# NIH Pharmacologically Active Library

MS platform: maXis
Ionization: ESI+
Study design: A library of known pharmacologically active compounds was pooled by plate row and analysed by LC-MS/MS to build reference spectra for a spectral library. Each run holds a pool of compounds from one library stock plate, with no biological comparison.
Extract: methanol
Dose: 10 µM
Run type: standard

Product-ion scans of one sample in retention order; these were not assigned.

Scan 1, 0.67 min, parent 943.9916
m/e, Int.
226.9493, 344
249.0073, 448
451.4945, 482
508.7888, 319
657.9747, 310
671.1971, 310
685.1344, 327
746.2797, 301
783.4768, 362
943.9984, 999

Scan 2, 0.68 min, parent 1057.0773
m/e, Int.
136.0699, 463
548.9697, 390
603.7028, 354
881.0473, 400
942.7957, 418
944.0001, 999
944.9374, 345
944.9909, 427
946.0190, 372
946.7293, 327

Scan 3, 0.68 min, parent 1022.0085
m/e, Int.
307.8512, 262
444.4301, 328
623.7904, 190
674.3876, 219
675.4734, 233
753.8402, 350
822.9311, 270
824.9707, 255
943.9916, 999
944.4062, 270

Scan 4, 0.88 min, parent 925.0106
m/e, Int.
321.9306, 64
341.9377, 56
453.9488, 58
545.9501, 47
565.9620, 82
677.9703, 124
678.9747, 64
789.9855, 127
922.0110, 999
923.0114, 417

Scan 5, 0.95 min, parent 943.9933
m/e, Int.
279.9279, 962
336.7839, 999
377.0314, 581
395.4710, 817
451.4988, 654
507.5012, 726
526.8503, 581
578.8043, 708
664.3206, 618
772.3577, 708

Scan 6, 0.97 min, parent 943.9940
m/e, Int.
107.9629, 213
386.4731, 250
454.9307, 176
528.8530, 236
559.3145, 190
600.7476, 217
758.7168, 194
789.8012, 180
789.9523, 180
943.9870, 999

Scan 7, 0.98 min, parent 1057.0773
m/e, Int.
134.9656, 226
136.0736, 266
139.0049, 218
140.0699, 155
789.9634, 155
899.9758, 210
943.9821, 999
945.0400, 178
947.2189, 159
996.0129, 159

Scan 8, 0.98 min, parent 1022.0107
m/e, Int.
258.8963, 339
469.9016, 382
531.3459, 313
667.3196, 287
755.6990, 356
801.6589, 408
943.9893, 999
944.9538, 278
955.9373, 295
1019.6282, 278

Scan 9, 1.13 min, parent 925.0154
m/e, Int.
151.9403, 26
321.9262, 44
341.9313, 29
453.9461, 38
565.9656, 53
677.9751, 110
789.9932, 112
922.0107, 999
922.1392, 37
923.0088, 345

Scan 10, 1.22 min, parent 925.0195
m/e, Int.
433.9384, 35
454.9275, 39
545.9573, 31
677.9840, 82
678.9725, 33
789.9868, 130
790.9779, 46
808.0074, 32
922.0089, 999
923.0150, 318

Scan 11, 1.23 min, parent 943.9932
m/e, Int.
133.9825, 297
226.9434, 219
451.4820, 316
491.4351, 239
579.6332, 200
769.9536, 226
781.7009, 213
797.2812, 284
830.9893, 219
943.9955, 999

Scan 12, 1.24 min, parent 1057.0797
m/e, Int.
136.0036, 193
136.0338, 172
136.0765, 583
137.0827, 380
158.9659, 177
593.9474, 172
661.4562, 203
789.9864, 325
943.9860, 999
944.9918, 553

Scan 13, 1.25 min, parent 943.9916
m/e, Int.
153.9816, 155
342.9887, 159
352.8862, 184
554.1630, 126
645.4449, 180
673.7106, 155
698.4520, 191
719.8591, 130
885.1699, 155
943.9951, 999

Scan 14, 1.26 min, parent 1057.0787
m/e, Int.
134.9977, 227
136.0732, 442
304.9734, 178
704.3927, 128
863.9688, 227
894.9734, 145
943.9968, 999
944.1223, 132
945.0044, 363
1021.9560, 132

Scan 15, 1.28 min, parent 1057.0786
m/e, Int.
133.9801, 139
136.0702, 283
391.9271, 139
455.4276, 223
583.6697, 139
801.9464, 167
930.1509, 155
943.9865, 999
944.9941, 259
945.9147, 151

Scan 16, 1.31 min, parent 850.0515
m/e, Int.
327.9594, 274
359.0182, 247
503.9919, 193
553.1514, 231
569.4285, 269
635.9786, 220
656.9744, 199
675.9934, 231
807.9993, 999
809.0018, 252

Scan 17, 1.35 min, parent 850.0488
m/e, Int.
158.9634, 457
227.9581, 533
356.8119, 380
421.3419, 371
442.0294, 676
607.4108, 476
635.4521, 419
675.9697, 409
675.9814, 619
807.9944, 999

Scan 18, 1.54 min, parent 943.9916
m/e, Int.
177.2293, 140
278.0365, 208
283.1474, 131
480.4972, 262
498.5114, 149
507.5015, 285
516.8344, 131
595.7875, 149
901.9781, 131
943.9907, 999

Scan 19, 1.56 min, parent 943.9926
m/e, Int.
359.3393, 193
386.4620, 198
480.9818, 193
541.3029, 228
572.0826, 228
610.8301, 233
725.5424, 249
751.7278, 188
854.5300, 193
943.9963, 999

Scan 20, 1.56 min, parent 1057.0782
m/e, Int.
134.9381, 124
136.0734, 135
137.0782, 138
154.0806, 145
726.5507, 192
942.3874, 124
943.9949, 999
944.9689, 276
945.0056, 124
945.0436, 242

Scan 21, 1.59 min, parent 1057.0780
m/e, Int.
114.0991, 166
124.0441, 174
136.0742, 556
377.9485, 136
522.1516, 121
646.2552, 159
702.9893, 117
943.7262, 170
943.9915, 999
945.0026, 227

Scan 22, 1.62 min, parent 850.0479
m/e, Int.
145.0246, 214
154.9664, 256
154.9986, 240
236.9737, 224
366.9935, 235
386.3564, 267
563.9380, 267
602.8873, 272
693.9957, 310
807.9989, 999

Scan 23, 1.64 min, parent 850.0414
m/e, Int.
431.9402, 343
523.9493, 353
557.1427, 343
563.9753, 323
630.7798, 323
732.3076, 323
805.3046, 545
808.0059, 999
809.0480, 484
809.9994, 444

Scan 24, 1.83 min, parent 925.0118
m/e, Int.
229.9194, 65
247.9315, 35
545.9589, 51
565.9593, 34
657.9775, 30
677.9760, 89
789.9849, 125
922.0088, 999
922.1343, 38
923.0114, 243

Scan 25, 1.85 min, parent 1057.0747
m/e, Int.
135.0074, 219
136.0748, 538
137.0782, 296
581.1151, 213
774.6832, 201
789.9628, 201
890.8883, 248
943.9889, 999
944.9857, 508
945.9954, 189

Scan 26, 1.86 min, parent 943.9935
m/e, Int.
95.0165, 223
404.8661, 171
507.4970, 162
545.7199, 138
641.0991, 187
705.8572, 134
731.8120, 142
750.9091, 142
904.3947, 138
943.9909, 999

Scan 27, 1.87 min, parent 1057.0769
m/e, Int.
116.1363, 149
136.0755, 501
138.0820, 141
621.7742, 153
784.4470, 184
918.5396, 149
941.6904, 180
943.9951, 999
945.0093, 165
945.1262, 165

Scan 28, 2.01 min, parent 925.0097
m/e, Int.
453.9461, 39
545.9487, 36
565.9683, 53
566.9434, 71
657.9771, 38
677.9809, 87
789.9879, 140
790.9938, 40
922.0112, 999
923.0147, 412

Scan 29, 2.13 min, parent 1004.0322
m/e, Int.
301.3623, 281
386.4184, 336
395.9050, 336
707.8515, 409
758.6731, 300
895.3127, 336
912.3962, 309
943.9921, 999
944.0435, 472
944.9968, 372

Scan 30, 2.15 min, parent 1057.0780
m/e, Int.
132.9086, 214
135.0072, 333
136.0716, 297
140.0746, 268
831.4369, 232
858.6001, 220
943.1923, 214
943.9928, 999
945.0011, 262
1021.9299, 315

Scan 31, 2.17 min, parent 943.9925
m/e, Int.
433.4883, 168
477.8566, 116
566.5636, 158
614.4553, 140
630.9693, 116
842.2967, 137
868.2917, 119
874.8669, 113
922.0048, 104
943.9988, 999

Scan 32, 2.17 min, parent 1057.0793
m/e, Int.
109.1304, 203
136.0720, 999
301.2138, 209
831.9427, 198
943.9857, 977
944.1102, 220
945.0035, 329
946.0131, 209
969.6729, 280
994.0138, 220

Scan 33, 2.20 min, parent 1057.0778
m/e, Int.
136.0748, 397
137.0739, 198
301.2104, 124
807.6667, 205
857.5165, 135
940.1027, 166
941.4519, 128
943.9891, 999
944.9697, 142
945.0123, 177

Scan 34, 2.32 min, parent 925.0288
m/e, Int.
245.9335, 39
321.9296, 42
433.9451, 58
453.9418, 41
565.9643, 88
677.9774, 228
678.9916, 50
789.9869, 128
922.0130, 999
923.0123, 425

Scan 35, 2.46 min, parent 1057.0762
m/e, Int.
92.8982, 150
114.1054, 186
136.0707, 509
209.1256, 174
545.9850, 166
573.3445, 150
652.9102, 166
792.6237, 154
943.9850, 999
945.9952, 249

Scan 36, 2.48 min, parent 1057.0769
m/e, Int.
62.9755, 156
112.0334, 195
134.9703, 211
136.0723, 394
137.0679, 211
137.0874, 183
870.7392, 156
943.6149, 199
943.9868, 999
944.9841, 351

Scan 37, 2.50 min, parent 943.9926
m/e, Int.
147.0014, 204
318.8539, 270
480.9639, 248
509.4851, 210
543.7408, 287
677.9537, 210
717.7676, 232
789.9864, 215
821.3334, 210
943.9918, 999

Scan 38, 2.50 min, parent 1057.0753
m/e, Int.
75.0562, 248
136.0732, 983
139.0425, 201
565.7775, 217
733.4171, 238
943.9814, 999
944.9661, 571
945.0646, 206
948.0161, 217
1007.9747, 217

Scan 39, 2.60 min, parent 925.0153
m/e, Int.
229.9199, 48
321.9344, 50
453.9470, 53
565.9601, 71
657.9725, 42
677.9729, 136
789.9907, 96
791.0034, 79
922.0099, 999
923.0182, 436

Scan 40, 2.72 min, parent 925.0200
m/e, Int.
247.9309, 57
321.9272, 84
453.9569, 62
543.9627, 54
677.9774, 123
678.9732, 57
789.9810, 149
790.9775, 87
922.0108, 999
923.0104, 376

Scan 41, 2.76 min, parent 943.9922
m/e, Int.
248.9605, 289
301.3248, 241
356.8573, 229
359.9773, 307
613.0606, 229
632.7061, 217
678.0166, 217
763.7483, 211
894.9568, 277
943.9785, 999

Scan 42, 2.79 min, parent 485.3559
m/e, Int.
102.0886, 999
123.1134, 411
128.1090, 554
145.0524, 395
184.1683, 881
202.1058, 646
302.1838, 411
351.8813, 487
386.2661, 470
485.3589, 974

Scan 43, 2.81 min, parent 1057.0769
m/e, Int.
81.9190, 212
82.9962, 231
136.0725, 581
137.0804, 149
452.4256, 149
789.9753, 134
845.1356, 130
909.2733, 138
943.9933, 999
944.9945, 418

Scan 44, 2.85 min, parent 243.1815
m/e, Int.
93.0671, 49
95.0851, 58
101.0228, 95
102.0906, 999
123.1159, 323
124.1200, 84
128.1071, 185
145.0509, 57
162.9251, 48
191.9174, 52

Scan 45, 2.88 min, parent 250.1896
m/e, Int.
95.0864, 224
101.0240, 397
116.1066, 999
123.1140, 784
128.1090, 224
142.1205, 388
145.0499, 448
145.0773, 285
202.1078, 943
234.9479, 238

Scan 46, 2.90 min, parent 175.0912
m/e, Int.
99.8929, 402
104.0430, 573
132.0405, 609
138.9511, 695
141.9561, 524
142.0676, 719
142.9491, 451
145.0402, 938
160.1022, 378
162.1033, 999

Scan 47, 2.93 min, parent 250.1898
m/e, Int.
101.0278, 223
102.0917, 999
105.0321, 237
116.1055, 841
117.1109, 435
120.0554, 237
123.1159, 950
126.0896, 232
139.1295, 232
198.9371, 262

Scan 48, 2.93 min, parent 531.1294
m/e, Int.
125.0727, 456
207.0199, 999
209.0147, 771
217.0119, 779
256.0256, 417
297.0261, 967
299.0259, 574
315.0400, 881
317.0358, 472
386.4697, 401

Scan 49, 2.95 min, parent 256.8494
m/e, Int.
98.0258, 137
99.0441, 173
102.0926, 999
123.1160, 340
124.1238, 118
145.0492, 178
165.0659, 152
167.0856, 130
184.1659, 235
202.1073, 340

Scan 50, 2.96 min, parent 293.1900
m/e, Int.
73.8881, 101
99.0453, 112
102.0913, 454
123.1166, 515
128.1135, 166
145.0484, 580
146.0549, 180
202.1094, 999
203.1079, 106
230.9247, 103

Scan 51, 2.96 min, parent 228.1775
m/e, Int.
98.0514, 734
101.0220, 754
114.9596, 816
116.1073, 918
123.1191, 918
134.9449, 999
156.9772, 734
170.1006, 714
203.0852, 836
205.0726, 734

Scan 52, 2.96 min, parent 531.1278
m/e, Int.
154.9580, 289
207.0149, 460
217.0123, 999
218.0023, 274
219.0117, 274
297.0257, 691
298.0334, 382
299.0284, 495
300.0338, 358
315.0424, 598

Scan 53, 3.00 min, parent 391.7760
m/e, Int.
84.9570, 389
102.0918, 548
116.1054, 999
117.1100, 362
141.0592, 345
145.0965, 371
149.0210, 398
185.1728, 362
202.1132, 389
285.1774, 557

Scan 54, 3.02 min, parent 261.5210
m/e, Int.
96.9823, 224
101.0246, 215
102.0929, 452
116.1069, 999
123.1182, 443
128.1056, 228
145.0490, 521
201.1048, 267
202.1066, 306
203.1009, 228

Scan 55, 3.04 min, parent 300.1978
m/e, Int.
99.0437, 417
102.0917, 267
116.1071, 541
123.1175, 332
143.0933, 347
145.0484, 496
159.0646, 411
202.1060, 999
216.1295, 201
245.1531, 245

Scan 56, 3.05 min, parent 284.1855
m/e, Int.
99.0439, 261
101.0182, 167
110.0979, 155
123.1131, 185
143.0945, 284
145.0472, 647
157.1021, 146
162.0424, 164
202.1058, 999
203.1038, 170

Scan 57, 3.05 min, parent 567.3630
m/e, Int.
136.0711, 245
140.1409, 232
145.0502, 339
202.1087, 999
228.1176, 219
292.1436, 223
324.2185, 268
485.2851, 415
486.2959, 250
567.3593, 464

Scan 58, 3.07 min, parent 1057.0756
m/e, Int.
90.9746, 194
136.0686, 467
299.1933, 227
369.0514, 213
507.8739, 208
594.5253, 190
815.2363, 213
943.9933, 999
944.9902, 291
945.9868, 310

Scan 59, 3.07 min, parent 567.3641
m/e, Int.
107.9651, 214
145.0502, 242
170.9636, 210
202.1107, 999
202.8783, 269
285.1841, 228
324.2189, 315
485.2861, 329
486.2835, 452
567.3622, 739

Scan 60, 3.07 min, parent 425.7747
m/e, Int.
123.1158, 333
145.0527, 239
156.0957, 157
184.1309, 554
202.1074, 999
227.1325, 363
284.1855, 233
297.6942, 160
324.2101, 173
367.2565, 224

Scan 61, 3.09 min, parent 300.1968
m/e, Int.
95.0871, 409
99.0437, 440
102.0892, 999
123.1181, 708
128.1151, 240
145.0492, 684
157.0170, 232
159.0650, 500
202.1041, 299
216.1157, 747

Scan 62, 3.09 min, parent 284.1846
m/e, Int.
95.0844, 171
123.1147, 322
126.0671, 218
142.1838, 174
145.0483, 399
146.0529, 265
157.9962, 164
199.0605, 158
202.1054, 999
203.1106, 181

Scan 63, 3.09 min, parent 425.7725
m/e, Int.
95.0902, 330
123.1152, 584
143.0966, 303
184.1340, 313
202.1069, 999
245.1467, 436
285.1846, 494
285.6864, 760
345.2484, 356
385.2340, 313

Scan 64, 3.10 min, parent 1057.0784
m/e, Int.
135.0027, 322
136.0734, 999
210.0793, 263
492.4018, 270
760.1653, 315
844.2850, 329
943.4254, 276
943.9822, 710
944.9702, 762
945.9863, 296

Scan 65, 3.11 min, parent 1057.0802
m/e, Int.
136.0716, 532
286.1795, 287
298.2783, 227
568.7970, 263
648.3557, 323
709.3033, 233
728.4178, 293
921.9926, 263
943.9867, 999
944.9740, 383

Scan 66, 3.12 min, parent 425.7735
m/e, Int.
89.1104, 628
102.0951, 447
143.0990, 485
146.0545, 561
202.1063, 999
243.1315, 476
284.1764, 485
285.1838, 571
324.2122, 457
329.2582, 580

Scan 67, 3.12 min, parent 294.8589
m/e, Int.
99.0447, 999
102.0894, 480
128.0076, 367
143.0947, 613
145.0494, 658
158.0011, 360
159.0662, 664
184.1367, 386
202.1095, 683
245.1481, 392

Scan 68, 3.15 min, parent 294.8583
m/e, Int.
101.0228, 191
102.0898, 457
115.0406, 307
123.1180, 999
143.0927, 393
145.0485, 546
150.8708, 187
202.1071, 217
216.1234, 333
243.1502, 198

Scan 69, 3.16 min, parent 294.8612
m/e, Int.
99.0447, 310
102.0915, 934
115.0428, 390
123.1160, 490
143.0919, 287
145.0467, 321
159.0648, 444
202.1062, 999
205.9172, 237
216.1208, 406

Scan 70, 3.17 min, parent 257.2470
m/e, Int.
49.9313, 285
102.1052, 285
115.0556, 291
135.9015, 342
152.0604, 748
166.0830, 303
167.0835, 999
168.0840, 354
184.1067, 291
198.1296, 440

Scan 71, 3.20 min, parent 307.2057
m/e, Int.
99.0444, 338
102.0901, 245
115.0372, 269
116.1060, 999
123.1161, 581
145.0495, 327
146.0535, 163
202.1046, 625
216.1227, 561
217.1292, 152

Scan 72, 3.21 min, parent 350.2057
m/e, Int.
123.1167, 999
143.0921, 411
145.0496, 367
156.1003, 278
159.0660, 399
202.1079, 733
216.1243, 657
227.1383, 495
228.1188, 588
324.2092, 266

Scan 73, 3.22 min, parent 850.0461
m/e, Int.
175.9887, 345
285.1771, 327
311.1882, 416
504.7385, 336
577.7944, 389
650.5368, 442
651.6948, 433
660.5605, 318
680.1007, 318
807.9969, 999

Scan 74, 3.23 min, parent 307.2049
m/e, Int.
99.0444, 461
102.0920, 336
115.0379, 338
116.1058, 750
117.1098, 138
123.1153, 999
145.0469, 672
159.0624, 138
202.1065, 572
203.1084, 142

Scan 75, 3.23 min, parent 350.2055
m/e, Int.
95.0805, 308
102.0920, 535
123.1177, 470
143.0921, 999
145.0479, 729
161.0226, 292
171.9902, 313
184.0934, 297
202.1049, 497
302.2128, 416

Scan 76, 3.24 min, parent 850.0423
m/e, Int.
203.0793, 336
247.9530, 476
293.9214, 328
569.2717, 304
579.7670, 343
708.7360, 289
779.0649, 421
808.0030, 999
809.0019, 710
809.0667, 437

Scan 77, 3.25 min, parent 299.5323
m/e, Int.
101.0253, 329
116.1068, 999
123.1161, 589
126.9044, 264
145.0457, 508
159.0655, 260
165.8982, 231
182.1973, 207
202.1080, 503
203.1078, 386

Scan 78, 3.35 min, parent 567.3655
m/e, Int.
102.0931, 278
108.0954, 356
123.1172, 458
202.1042, 268
243.9236, 268
284.1812, 497
285.1826, 375
305.0744, 249
367.2983, 244
567.3630, 999

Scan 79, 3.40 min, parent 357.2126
m/e, Int.
99.0116, 280
99.0433, 320
102.0906, 999
123.1173, 275
143.0916, 544
144.0646, 280
159.0620, 385
202.1060, 370
216.1207, 524
217.1199, 385

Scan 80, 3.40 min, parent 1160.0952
m/e, Int.
107.9258, 84
128.9530, 88
133.1429, 95
163.9123, 117
237.1022, 84
239.0875, 999
241.0880, 146
242.1458, 129
524.7878, 86
652.5339, 95

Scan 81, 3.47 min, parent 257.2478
m/e, Int.
151.0659, 184
152.0617, 440
164.9485, 173
165.0693, 404
166.0779, 209
167.0843, 999
168.0906, 408
169.0871, 180
185.1239, 184
234.9495, 180

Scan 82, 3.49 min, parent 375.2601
m/e, Int.
116.0714, 999
116.1058, 593
156.1380, 272
158.1145, 309
202.1064, 303
234.1419, 303
263.8773, 363
266.9095, 339
295.1959, 327
366.7379, 339

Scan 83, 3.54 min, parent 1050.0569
m/e, Int.
107.9651, 383
126.0267, 411
129.0494, 999
134.9426, 392
520.8828, 364
543.1052, 401
556.1187, 336
840.5938, 401
924.9990, 383
944.0920, 523

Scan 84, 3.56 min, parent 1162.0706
m/e, Int.
158.9684, 192
181.0460, 187
205.1210, 231
223.7465, 192
239.0915, 276
241.0684, 999
448.1051, 192
943.9825, 463
944.0259, 315
944.9811, 226

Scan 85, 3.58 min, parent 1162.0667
m/e, Int.
157.8186, 264
159.0110, 254
175.0368, 259
180.0997, 289
181.0461, 355
230.2143, 223
241.0659, 999
311.0653, 233
499.2902, 254
945.0031, 340

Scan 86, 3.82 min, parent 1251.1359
m/e, Int.
184.2015, 103
275.0772, 111
313.2279, 116
323.7307, 111
330.1314, 999
331.1322, 249
332.1346, 123
332.1479, 197
678.7985, 106
847.3180, 125

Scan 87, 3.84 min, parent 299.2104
m/e, Int.
183.0996, 262
184.1137, 619
185.1211, 999
186.1229, 236
198.1278, 273
212.1429, 376
213.1384, 317
240.1736, 240
254.1901, 446
299.2076, 568

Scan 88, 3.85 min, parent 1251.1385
m/e, Int.
135.0026, 136
330.1286, 999
331.1313, 197
332.1175, 139
708.8050, 147
794.5349, 133
862.8339, 111
878.8744, 117
943.9592, 114
1008.0815, 114

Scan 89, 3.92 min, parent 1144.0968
m/e, Int.
156.9447, 219
222.1447, 205
223.0177, 195
223.0504, 200
223.0932, 999
225.0853, 209
379.9706, 247
649.1013, 190
793.2344, 252
830.0151, 209

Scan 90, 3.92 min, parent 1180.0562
m/e, Int.
168.2135, 159
259.0548, 999
260.0586, 347
532.9808, 163
578.9387, 150
624.8947, 155
674.7135, 150
832.5458, 180
898.8842, 159
941.0551, 171

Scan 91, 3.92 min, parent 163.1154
m/e, Int.
46.0114, 636
57.9952, 999
115.0492, 999
129.0682, 709
152.0588, 200
152.0956, 781

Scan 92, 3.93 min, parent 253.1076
m/e, Int.
125.1078, 217
128.0257, 90
152.0618, 705
153.0199, 326
155.0175, 222
165.0692, 999
166.0741, 320
167.0857, 923
170.0469, 173
172.0413, 87

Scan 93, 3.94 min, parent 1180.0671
m/e, Int.
158.0262, 211
209.7735, 175
259.0556, 999
260.0570, 500
261.0690, 166
691.6149, 199
780.9106, 211
943.9813, 512
944.9846, 329
954.2645, 195

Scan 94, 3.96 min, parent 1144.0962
m/e, Int.
88.9639, 161
109.9240, 117
182.0441, 139
221.2555, 113
223.0927, 999
224.0944, 176
475.0890, 202
578.8521, 158
683.8271, 126
693.0601, 117

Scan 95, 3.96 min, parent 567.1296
m/e, Int.
152.1765, 217
170.0475, 302
184.1528, 271
229.0480, 999
230.0519, 418
231.0467, 469
246.0779, 856
248.0782, 407
249.0763, 205
398.0877, 287

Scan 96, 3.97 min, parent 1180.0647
m/e, Int.
248.8282, 317
255.1629, 358
259.0575, 999
260.0665, 310
277.0812, 344
562.9922, 324
705.7084, 289
845.8583, 296
939.6934, 372
943.9805, 455

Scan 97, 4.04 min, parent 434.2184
m/e, Int.
78.0460, 131
93.8984, 134
153.0667, 218
165.0674, 157
166.0739, 195
167.0847, 999
168.0912, 154
290.0751, 131
313.8484, 121
375.8962, 154

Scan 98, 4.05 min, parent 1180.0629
m/e, Int.
124.8455, 98
127.1624, 89
159.1969, 105
251.7284, 89
259.0560, 999
260.0626, 277
300.8928, 111
750.7673, 96
786.2207, 129
943.9937, 364

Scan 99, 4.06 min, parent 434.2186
m/e, Int.
73.9617, 129
105.0728, 117
152.0607, 256
165.0694, 403
166.0748, 124
167.0844, 999
168.0899, 293
223.1093, 196
286.9210, 137
297.2100, 171

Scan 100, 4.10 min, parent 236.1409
m/e, Int.
85.9321, 146
96.1081, 153
105.1178, 165
107.0836, 165
109.0848, 197
124.0174, 137
124.1135, 286
136.0501, 286
142.1207, 999
162.0929, 140

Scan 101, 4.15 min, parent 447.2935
m/e, Int.
135.0072, 158
143.8952, 113
185.1129, 165
194.9093, 135
209.0303, 154
223.9339, 154
272.8961, 120
307.9592, 146
378.3579, 184
447.2920, 999

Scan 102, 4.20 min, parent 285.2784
m/e, Int.
157.0994, 377
182.0953, 386
183.0990, 430
185.1179, 999
202.0993, 421
218.8907, 386
227.0965, 342
228.1294, 394
235.9635, 359
269.1545, 377

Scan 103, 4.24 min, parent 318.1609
m/e, Int.
71.0368, 222
152.0618, 504
160.1426, 199
165.0677, 614
166.0746, 247
166.8740, 183
167.0840, 999
168.0849, 305
197.0943, 183
318.1593, 218

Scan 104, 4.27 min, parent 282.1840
m/e, Int.
114.0140, 274
143.0705, 232
145.0485, 218
154.0632, 321
156.0086, 251
169.0860, 386
170.9531, 232
182.0941, 218
184.1115, 999
267.0947, 232

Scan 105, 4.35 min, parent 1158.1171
m/e, Int.
119.1152, 133
223.0981, 142
237.1068, 999
238.1122, 351
239.0913, 130
860.7314, 152
881.3317, 158
896.9760, 142
944.0023, 139
945.0002, 202

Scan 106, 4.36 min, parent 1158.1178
m/e, Int.
233.1044, 143
237.1094, 999
482.8165, 125
725.6597, 140
838.4023, 134
900.8007, 119
927.6281, 122
943.9879, 146
944.0220, 218
944.9887, 137

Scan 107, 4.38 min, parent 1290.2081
m/e, Int.
126.0247, 113
261.0948, 142
323.1187, 120
369.2057, 191
853.6624, 120
880.2264, 146
943.9955, 999
944.8992, 109
944.9913, 321
945.9908, 172

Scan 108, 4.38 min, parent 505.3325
m/e, Int.
153.0174, 94
220.9093, 98
252.1264, 100
284.9822, 98
312.8512, 94
323.2175, 120
331.2259, 92
410.1936, 107
417.0507, 98
505.3322, 999

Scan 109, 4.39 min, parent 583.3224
m/e, Int.
199.0577, 314
204.1273, 296
207.8552, 370
235.0990, 327
236.1648, 734
238.1074, 999
238.1575, 308
341.7367, 302
373.1728, 314
564.1453, 395

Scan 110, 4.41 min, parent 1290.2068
m/e, Int.
157.1816, 176
369.2032, 279
387.2482, 205
480.2436, 209
513.9150, 197
616.0743, 192
724.8712, 184
943.9861, 999
944.9689, 225
945.0578, 213

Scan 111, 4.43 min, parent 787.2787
m/e, Int.
387.9104, 10
405.1331, 999
406.1353, 234
407.1304, 199
408.1332, 57
409.1318, 12

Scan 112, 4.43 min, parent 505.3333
m/e, Int.
146.0328, 40
160.9244, 42
225.0433, 40
302.1678, 50
308.2458, 40
371.1568, 42
371.2411, 68
387.1680, 42
498.7819, 48
505.3321, 999

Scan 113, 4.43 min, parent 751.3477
m/e, Int.
124.0793, 84
163.1155, 75
307.1216, 73
328.9800, 73
336.3930, 67
354.8629, 68
405.1350, 999
406.1364, 361
407.1338, 452
408.1322, 120

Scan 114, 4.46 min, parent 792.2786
m/e, Int.
161.9129, 237
212.9274, 237
393.1418, 305
405.0300, 293
405.1342, 570
406.1339, 435
407.1323, 999
408.1233, 418
411.2060, 231
546.7755, 237

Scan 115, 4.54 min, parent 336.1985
m/e, Int.
91.0542, 219
105.0730, 211
120.0793, 304
128.0483, 999
129.0713, 311
138.1246, 388
146.0585, 380
147.0579, 338
200.0755, 380
278.1479, 346

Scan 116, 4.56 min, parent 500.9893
m/e, Int.
200.7969, 694
202.1133, 948
207.8609, 847
221.9874, 762
249.2052, 813
306.8532, 745
321.8569, 999
345.0043, 914
359.8257, 847
437.1134, 863

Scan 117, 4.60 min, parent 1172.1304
m/e, Int.
133.9825, 172
198.9511, 105
230.1872, 121
236.1653, 107
251.1237, 999
252.1265, 177
587.3738, 107
621.6799, 114
662.1784, 128
944.0051, 300

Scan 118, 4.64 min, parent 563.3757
m/e, Int.
110.0953, 33
247.8813, 30
250.7978, 29
279.8349, 29
304.0047, 31
360.7555, 35
476.7048, 30
558.3320, 30
561.6793, 30
563.3760, 999
